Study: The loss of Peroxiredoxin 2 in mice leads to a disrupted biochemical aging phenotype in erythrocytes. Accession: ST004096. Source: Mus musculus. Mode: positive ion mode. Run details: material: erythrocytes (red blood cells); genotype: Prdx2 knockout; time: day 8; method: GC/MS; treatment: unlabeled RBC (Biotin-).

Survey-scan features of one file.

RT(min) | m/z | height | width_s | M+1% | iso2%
10.74 | 314.6 | 7.0e4 | 2 | - | -
10.74 | 119.1 | 6.8e4 | 1 | - | -
10.74 | 99.1 | 6.8e4 | 2 | - | -
10.74 | 58.1 | 6.7e4 | 2 | - | -
10.74 | 188.2 | 6.6e4 | 1 | - | -
10.74 | 100.1 | 3.2e5 | 2 | - | -
10.74 | 88.1 | 3.2e5 | 2 | 7 | 6
10.74 | 114.2 | 2.7e5 | 1 | - | -
10.74 | 229.1 | 2.3e5 | 2 | - | -
10.74 | 214.2 | 2.3e5 | 1 | - | -
10.74 | 172.2 | 2.1e5 | 1 | - | -
10.74 | 115.1 | 2.1e5 | 1 | - | -
10.74 | 218.2 | 2.0e5 | 1 | - | -
10.74 | 131.1 | 1.9e5 | 1 | - | -
10.74 | 202.2 | 1.6e5 | 1 | - | -
10.74 | 142.2 | 1.6e5 | 2 | - | -
10.74 | 112.2 | 1.5e5 | 1 | - | -
10.74 | 140.2 | 1.5e5 | 2 | 14 | -
10.74 | 133.1 | 1.4e5 | 2 | - | -
10.74 | 145.8 | 1.4e5 | 1 | - | -
10.74 | 132.2 | 1.4e5 | 1 | - | -
10.74 | 217.5 | 1.4e5 | 1 | - | -
10.74 | 191.1 | 1.3e5 | 1 | - | -
10.74 | 117.1 | 1.3e5 | 1 | - | -
10.74 | 186.2 | 1.3e5 | 1 | - | -
10.74 | 126.3 | 1.2e5 | 2 | - | -
10.74 | 57.1 | 1.1e5 | 1 | - | -
10.74 | 82.2 | 1.1e5 | 1 | - | -
10.74 | 71.1 | 1.0e5 | 1 | - | -
10.74 | 85.2 | 9.6e4 | 1 | - | -
10.74 | 101.1 | 9.3e4 | 1 | - | -
10.74 | 160.0 | 9.1e4 | 1 | - | -
10.74 | 143.3 | 8.8e4 | 1 | - | -
10.74 | 213.3 | 8.6e4 | 1 | - | -
10.74 | 84.2 | 8.5e4 | 1 | - | -
10.74 | 329.3 | 8.3e4 | 1 | 26 | -
10.74 | 315.0 | 8.3e4 | 2 | - | -
10.74 | 69.1 | 8.1e4 | 3 | - | -
10.74 | 187.2 | 8.1e4 | 1 | - | -
10.74 | 98.3 | 7.9e4 | 1 | - | -
10.74 | 145.1 | 7.4e4 | 2 | - | -
10.74 | 111.3 | 6.9e4 | 1 | - | -
10.75 | 148.0 | 1.2e5 | 2 | - | -
10.75 | 272.0 | 7.8e4 | 1 | - | -
10.75 | 70.0 | 6.8e4 | 1 | - | -
10.80 | 116.7 | 8.4e4 | 1 | - | -
10.80 | 55.1 | 6.9e4 | 2 | - | -
10.81 | 72.0 | 7.3e4 | 2 | - | -
10.83 | 218.2 | 1.6e5 | 1 | - | -
10.84 | 206.4 | 1.4e5 | 4 | - | -
10.85 | 96.2 | 9.2e4 | 2 | - | -
10.89 | 117.1 | 9.0e4 | 2 | - | -
10.90 | 74.1 | 8.2e4 | 3 | - | -
10.91 | 72.4 | 1.5e5 | 1 | - | -
10.91 | 281.3 | 7.0e4 | 2 | - | -
10.93 | 281.1 | 9.8e4 | 4 | - | -
10.94 | 146.3 | 8.4e4 | 3 | - | -
10.96 | 299.1 | 9.9e4 | 2 | 33 | -
10.96 | 133.1 | 8.5e4 | 3 | - | -
10.97 | 149.1 | 1.2e5 | 2 | - | -
10.97 | 217.2 | 1.0e5 | 1 | 19 | 24
10.97 | 333.3 | 8.7e4 | 1 | - | -
10.97 | 148.1 | 8.0e4 | 2 | - | -
10.97 | 103.1 | 7.2e4 | 2 | - | -
10.98 | 191.1 | 1.0e5 | 2 | - | -
10.98 | 205.2 | 9.4e4 | 1 | - | -
10.98 | 72.1 | 8.3e4 | 4 | - | -
11.01 | 281.2 | 1.1e5 | 2 | - | -
11.01 | 206.4 | 9.9e4 | 3 | - | -
11.04 | 77.0 | 8.0e4 | 2 | - | -
11.04 | 72.2 | 7.7e4 | 2 | - | -
11.05 | 86.1 | 8.0e4 | 2 | - | -
11.06 | 217.2 | 9.4e4 | 2 | 20 | -
11.09 | 133.1 | 7.4e4 | 5 | - | -
11.11 | 72.7 | 2.1e5 | 4 | - | -
11.11 | 206.3 | 9.1e4 | 2 | - | -
11.11 | 206.7 | 1.8e5 | 2 | - | -
11.12 | 133.1 | 1.0e5 | 1 | - | -
11.12 | 146.4 | 9.1e4 | 1 | - | -
11.12 | 305.3 | 8.4e4 | 1 | - | -
11.13 | 148.2 | 8.4e4 | 5 | - | -
11.13 | 71.5 | 7.4e4 | 2 | - | -
11.14 | 74.1 | 7.7e4 | 8 | - | -
11.18 | 133.1 | 8.6e4 | 1 | - | -
11.19 | 72.2 | 8.7e4 | 4 | - | -
11.20 | 77.0 | 1.1e5 | 1 | - | -
11.20 | 96.1 | 7.9e4 | 2 | - | -
11.21 | 299.2 | 7.7e4 | 2 | - | -
11.21 | 74.1 | 6.9e4 | 1 | - | -
11.22 | 146.7 | 1.0e5 | 2 | - | -
11.25 | 191.1 | 8.9e4 | 3 | - | -
11.25 | 74.3 | 7.7e4 | 2 | - | -
11.27 | 145.8 | 6.7e4 | 1 | - | -
11.30 | 206.0 | 7.4e4 | 2 | - | -
11.31 | 72.3 | 7.9e4 | 2 | - | -
11.32 | 148.1 | 1.0e5 | 3 | - | -
11.33 | 144.2 | 1.3e5 | 1 | - | -
11.35 | 206.1 | 8.4e4 | 2 | - | -
11.36 | 209.1 | 1.0e5 | 4 | - | -
11.36 | 201.3 | 1.1e5 | 1 | - | -
